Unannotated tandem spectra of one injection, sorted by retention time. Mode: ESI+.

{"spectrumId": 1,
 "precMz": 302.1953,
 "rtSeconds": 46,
 "x": [102.092,156.902,167.059,169.070,202.127,212.122,221.065,225.061,257.997,262.847,279.904,285.021,285.112,302.197],
 "i": [21.7,8.9,8.6,9.5,10.2,8.6,10.9,9.5,8.2,11.5,15.1,11.8,8.6,100.0]}

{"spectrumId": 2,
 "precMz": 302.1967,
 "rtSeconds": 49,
 "x": [102.088,123.116,151.041,183.113,189.027,197.090,202.115,203.115,215.012,219.031,221.947,240.044,255.082,302.195],
 "i": [14.4,26.7,13.4,14.9,14.4,11.9,11.9,13.9,15.8,14.9,18.8,14.4,12.9,100.0]}

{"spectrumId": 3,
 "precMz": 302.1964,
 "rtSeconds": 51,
 "x": [100.049,102.091,145.049,157.084,169.840,173.058,202.110,221.053,225.952,248.911,249.153,283.920,285.197,302.195],
 "i": [11.6,22.7,11.6,15.9,9.9,17.6,10.7,24.0,9.9,10.7,12.4,10.7,12.9,100.0]}

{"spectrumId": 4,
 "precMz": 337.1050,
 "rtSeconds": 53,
 "x": [151.097,167.072,171.117,207.068,223.100,239.113,270.038,271.165,286.005,292.869,300.960,311.210,318.109,318.162],
 "i": [48.8,53.6,48.8,100.0,56.1,70.7,63.4,39.0,39.0,48.8,36.6,36.6,68.3,34.2]}

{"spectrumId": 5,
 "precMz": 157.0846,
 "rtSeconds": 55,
 "x": [156.073,156.087,157.014,157.044,157.084,157.126,157.148],
 "i": [25.5,16.1,20.1,12.8,100.0,17.4,9.4]}

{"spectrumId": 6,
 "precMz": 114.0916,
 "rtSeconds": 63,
 "x": [113.056,114.091,114.115],
 "i": [9.3,100.0,12.6]}

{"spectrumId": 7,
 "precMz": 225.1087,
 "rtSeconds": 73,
 "x": [105.034,112.094,127.112,128.068,149.099,156.994,186.087,200.995,203.933,205.035,207.100,209.085,225.109],
 "i": [19.4,11.2,23.1,17.9,21.6,18.7,31.3,16.4,30.6,17.2,14.9,11.2,100.0]}

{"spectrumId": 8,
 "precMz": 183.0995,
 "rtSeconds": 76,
 "x": [90.950,95.049,108.045,127.038,131.978,138.057,141.928,155.066,159.968,161.935,168.067,176.025,177.976,183.099],
 "i": [9.1,6.7,7.0,6.7,9.1,7.0,5.9,6.7,12.0,6.5,10.3,8.5,8.2,100.0]}

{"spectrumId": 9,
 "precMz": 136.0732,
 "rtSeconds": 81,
 "x": [136.073,136.094],
 "i": [100.0,14.5]}

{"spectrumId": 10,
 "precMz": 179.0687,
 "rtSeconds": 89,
 "x": [102.061,107.087,143.104,143.957,144.000,158.096,159.967,160.065,160.966,163.004,163.941,168.059,170.081,171.065],
 "i": [43.4,35.9,54.7,43.4,35.9,62.3,100.0,45.3,37.7,18.9,32.1,69.8,92.4,94.3]}

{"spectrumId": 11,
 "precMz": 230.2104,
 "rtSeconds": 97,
 "x": [91.052,116.069,127.079,133.100,151.111,167.064,167.144,169.078,193.117,196.908,200.087,212.047,212.134,230.209],
 "i": [25.7,28.4,21.1,24.8,22.0,25.7,11.0,18.3,18.3,12.8,32.1,28.4,15.6,100.0]}

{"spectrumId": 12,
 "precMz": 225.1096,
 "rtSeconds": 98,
 "x": [113.093,119.160,151.075,151.866,183.102,207.102,209.153,213.109,223.072,225.108],
 "i": [25.8,4.8,15.3,13.7,35.5,27.4,25.0,20.2,15.3,100.0]}

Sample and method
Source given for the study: Homo sapiens
Mass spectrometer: maXis
Material: shirt swab
Time: Week 8
Method: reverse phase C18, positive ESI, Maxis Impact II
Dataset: Lululemon clothes study
MassIVE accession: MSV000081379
